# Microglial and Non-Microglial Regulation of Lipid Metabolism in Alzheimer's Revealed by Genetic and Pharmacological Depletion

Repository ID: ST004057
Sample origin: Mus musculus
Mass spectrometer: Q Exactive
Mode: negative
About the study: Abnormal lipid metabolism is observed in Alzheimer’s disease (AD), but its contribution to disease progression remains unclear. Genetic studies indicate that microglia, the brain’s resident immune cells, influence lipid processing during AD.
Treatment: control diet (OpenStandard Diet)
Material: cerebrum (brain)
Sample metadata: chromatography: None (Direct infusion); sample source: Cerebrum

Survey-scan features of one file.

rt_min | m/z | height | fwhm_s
1.00 | 925.922 | 4.3e4 | 3
1.00 | 875.926 | 4.2e4 | 3
1.00 | 663.422 | 4.2e4 | 9
1.00 | 821.543 | 4.1e4 | 6
1.00 | 771.978 | 3.6e4 | 9
1.00 | 647.463 | 3.6e4 | 6
1.00 | 746.970 | 3.2e4 | 3
1.00 | 699.476 | 3.1e4 | 12
1.00 | 854.494 | 3.0e4 | 6
1.00 | 703.299 | 2.9e4 | 7
1.00 | 948.479 | 2.8e4 | 5
1.00 | 841.499 | 2.7e4 | 4
1.00 | 758.468 | 2.5e4 | 5
1.00 | 866.588 | 2.5e4 | 5
1.00 | 758.531 | 2.3e4 | 4
1.00 | 836.575 | 2.1e4 | 7
1.00 | 776.550 | 2.0e4 | 6
1.00 | 770.970 | 2.0e4 | 12
1.00 | 932.646 | 1.6e4 | 7
1.00 | 849.573 | 1.4e4 | 3
1.01 | 861.546 | 6.5e4 | 13
1.01 | 820.510 | 6.1e4 | 9
1.01 | 874.605 | 6.0e4 | 11
1.01 | 585.432 | 5.4e4 | 4
1.01 | 850.927 | 5.2e4 | 3
1.01 | 902.636 | 4.8e4 | 7
1.01 | 596.469 | 4.6e4 | 3
1.01 | 855.499 | 4.3e4 | 3
1.01 | 942.923 | 4.3e4 | 3
1.01 | 782.495 | 3.4e4 | 4
1.01 | 665.438 | 3.3e4 | 6
1.01 | 856.604 | 3.3e4 | 5
1.01 | 913.578 | 3.2e4 | 6
1.01 | 757.383 | 3.0e4 | 6
1.01 | 834.932 | 3.0e4 | 6
1.01 | 683.499 | 2.9e4 | 5
1.01 | 907.530 | 2.9e4 | 4
1.01 | 643.445 | 2.9e4 | 6
1.01 | 758.494 | 2.9e4 | 3
1.01 | 902.600 | 2.9e4 | 7
1.01 | 830.589 | 2.9e4 | 6
1.01 | 721.461 | 2.9e4 | 6
1.01 | 916.652 | 2.6e4 | 8
1.01 | 758.932 | 2.1e4 | 6
1.01 | 657.484 | 2.1e4 | 10
1.01 | 830.532 | 2.1e4 | 10
1.01 | 871.531 | 2.0e4 | 8
1.01 | 795.514 | 2.0e4 | 14
1.01 | 812.577 | 1.9e4 | 6
1.01 | 873.638 | 1.9e4 | 8
1.01 | 843.431 | 1.8e4 | 11
1.01 | 850.521 | 1.7e4 | 6
1.01 | 796.513 | 1.7e4 | 8
1.01 | 751.525 | 1.7e4 | 5
1.01 | 728.376 | 1.7e4 | 7
1.01 | 920.646 | 1.7e4 | 7
1.01 | 693.727 | 1.6e4 | 4
1.01 | 906.924 | 1.6e4 | 7
1.01 | 617.369 | 1.6e4 | 3
1.01 | 686.518 | 1.5e4 | 12
1.01 | 660.951 | 1.4e4 | 4
1.01 | 869.551 | 1.4e4 | 6
1.01 | 745.499 | 1.4e4 | 6
1.01 | 788.973 | 1.4e4 | 6
1.02 | 699.494 | 6.3e4 | 5
1.02 | 825.929 | 5.7e4 | 7
1.02 | 722.468 | 5.0e4 | 4
1.02 | 891.593 | 2.2e4 | 6
1.02 | 784.510 | 2.2e4 | 8
1.02 | 675.495 | 2.1e4 | 5
1.03 | 771.476 | 3.8e4 | 5
1.03 | 783.475 | 2.5e4 | 10
1.03 | 860.542 | 2.4e4 | 8
1.03 | 819.515 | 1.6e4 | 12
1.03 | 719.464 | 1.6e4 | 12
1.03 | 795.528 | 1.4e4 | 4
1.05 | 762.504 | 4.6e4 | 4
1.05 | 682.443 | 1.8e4 | 6
1.05 | 819.534 | 1.4e4 | 4
1.05 | 799.537 | 9.2e3 | 4
1.06 | 786.390 | 1.3e4 | 7
1.06 | 591.957 | 1.1e4 | 5
1.06 | 657.948 | 9.6e3 | 4
1.07 | 763.506 | 5.3e4 | 15
1.07 | 678.463 | 3.1e4 | 7
1.07 | 880.509 | 2.3e4 | 4
1.07 | 732.943 | 1.2e4 | 5
1.08 | 767.540 | 6.6e4 | 14
1.08 | 716.521 | 2.6e4 | 4
1.08 | 729.541 | 2.5e4 | 8
1.08 | 876.428 | 1.6e4 | 5
1.08 | 777.560 | 1.5e4 | 9
1.08 | 822.944 | 1.4e4 | 4
1.09 | 729.560 | 2.3e4 | 3
1.09 | 779.575 | 1.5e4 | 6
1.09 | 713.546 | 1.4e4 | 3
1.09 | 699.948 | 1.1e4 | 4
1.10 | 787.937 | 1.6e4 | 11
1.10 | 701.528 | 1.5e4 | 7
1.10 | 810.436 | 9.6e3 | 3
1.11 | 903.639 | 1.5e4 | 8
1.11 | 711.530 | 1.3e4 | 7
1.11 | 804.952 | 8.0e3 | 4
1.12 | 618.447 | 2.1e4 | 3
1.12 | 701.993 | 1.6e4 | 5
1.12 | 722.508 | 1.5e4 | 5
1.13 | 617.944 | 6.8e4 | 5
1.13 | 690.942 | 5.7e4 | 8
1.13 | 575.945 | 2.8e4 | 10
1.13 | 627.450 | 2.0e4 | 5
1.13 | 891.924 | 1.5e4 | 5
1.13 | 706.938 | 1.4e4 | 5
1.13 | 592.946 | 6.9e4 | 8
1.13 | 601.950 | 6.4e4 | 8
1.13 | 717.938 | 5.7e4 | 8
1.13 | 759.938 | 5.2e4 | 6
1.13 | 675.938 | 4.4e4 | 12
1.13 | 711.978 | 3.9e4 | 5
1.13 | 926.930 | 3.8e4 | 8
1.13 | 721.460 | 2.7e4 | 5
1.13 | 718.440 | 2.0e4 | 7
1.13 | 782.533 | 2.0e4 | 15
1.13 | 806.931 | 1.9e4 | 7
1.13 | 660.952 | 1.6e4 | 17
1.13 | 788.437 | 1.4e4 | 5
1.13 | 868.947 | 1.1e4 | 4
1.14 | 725.935 | 6.2e4 | 5
1.14 | 580.961 | 5.0e4 | 5
1.14 | 680.954 | 3.1e4 | 6
1.14 | 608.950 | 2.1e4 | 6
1.14 | 607.952 | 1.8e4 | 10
1.14 | 741.940 | 1.7e4 | 3
1.14 | 552.455 | 1.4e4 | 7
1.14 | 926.424 | 1.4e4 | 5
1.14 | 594.961 | 1.3e4 | 3
1.14 | 696.466 | 1.3e4 | 8
1.14 | 649.951 | 1.2e4 | 5
1.14 | 556.965 | 1.1e4 | 3
1.14 | 765.940 | 1.1e4 | 3
1.14 | 616.955 | 1.1e4 | 4
1.14 | 557.954 | 1.0e4 | 7
1.15 | 674.948 | 3.5e4 | 5
1.15 | 758.969 | 2.4e4 | 5
1.15 | 754.572 | 2.1e4 | 14
1.15 | 781.512 | 1.3e4 | 7
1.15 | 924.931 | 1.3e4 | 3
1.15 | 795.528 | 9.0e3 | 5
1.16 | 908.638 | 7.2e4 | 16
1.16 | 567.948 | 6.7e4 | 4
1.16 | 784.985 | 5.9e4 | 8
1.16 | 700.936 | 5.4e4 | 3
1.16 | 820.850 | 4.9e4 | 8
1.16 | 775.932 | 4.5e4 | 8
1.16 | 818.579 | 4.0e4 | 6
1.16 | 840.932 | 3.6e4 | 4
1.16 | 870.619 | 3.4e4 | 18
1.16 | 746.468 | 3.3e4 | 3
1.16 | 635.448 | 3.0e4 | 3
1.16 | 859.931 | 2.6e4 | 6
1.16 | 625.952 | 2.4e4 | 3
1.16 | 787.438 | 2.3e4 | 6
1.16 | 940.925 | 2.2e4 | 13
1.16 | 752.512 | 2.1e4 | 8
1.16 | 760.440 | 2.0e4 | 6
1.16 | 864.982 | 2.0e4 | 7
1.16 | 677.447 | 2.0e4 | 9
1.16 | 735.441 | 2.0e4 | 8
1.16 | 791.938 | 1.8e4 | 7
1.16 | 851.429 | 1.8e4 | 7
1.16 | 779.576 | 1.8e4 | 4
1.16 | 765.523 | 1.7e4 | 9
1.16 | 691.943 | 1.6e4 | 3
1.16 | 834.577 | 1.5e4 | 6
1.16 | 859.623 | 1.5e4 | 11
1.17 | 551.953 | 4.4e4 | 7
1.17 | 590.949 | 3.7e4 | 6
1.17 | 793.435 | 2.9e4 | 5
1.17 | 894.621 | 2.0e4 | 7
1.17 | 772.547 | 1.3e4 | 5
1.18 | 834.569 | 5.9e4 | 10
1.18 | 745.556 | 2.2e4 | 10
1.18 | 755.575 | 1.8e4 | 9
1.18 | 717.524 | 1.4e4 | 3
1.18 | 566.959 | 1.3e4 | 4
1.18 | 775.529 | 1.3e4 | 4
1.20 | 567.957 | 1.5e4 | 7
1.20 | 893.428 | 1.1e4 | 5
1.21 | 574.955 | 6.8e4 | 3
1.21 | 790.936 | 5.8e4 | 5
1.21 | 580.961 | 5.8e4 | 3
1.21 | 567.948 | 5.0e4 | 7
1.21 | 740.940 | 4.8e4 | 5
1.21 | 632.328 | 4.6e4 | 3
1.21 | 643.445 | 3.9e4 | 6
1.21 | 673.392 | 3.6e4 | 8
1.21 | 710.444 | 3.6e4 | 3
1.21 | 760.946 | 3.5e4 | 9
1.21 | 834.932 | 3.4e4 | 12
1.21 | 956.919 | 3.0e4 | 4
1.21 | 800.541 | 2.9e4 | 6
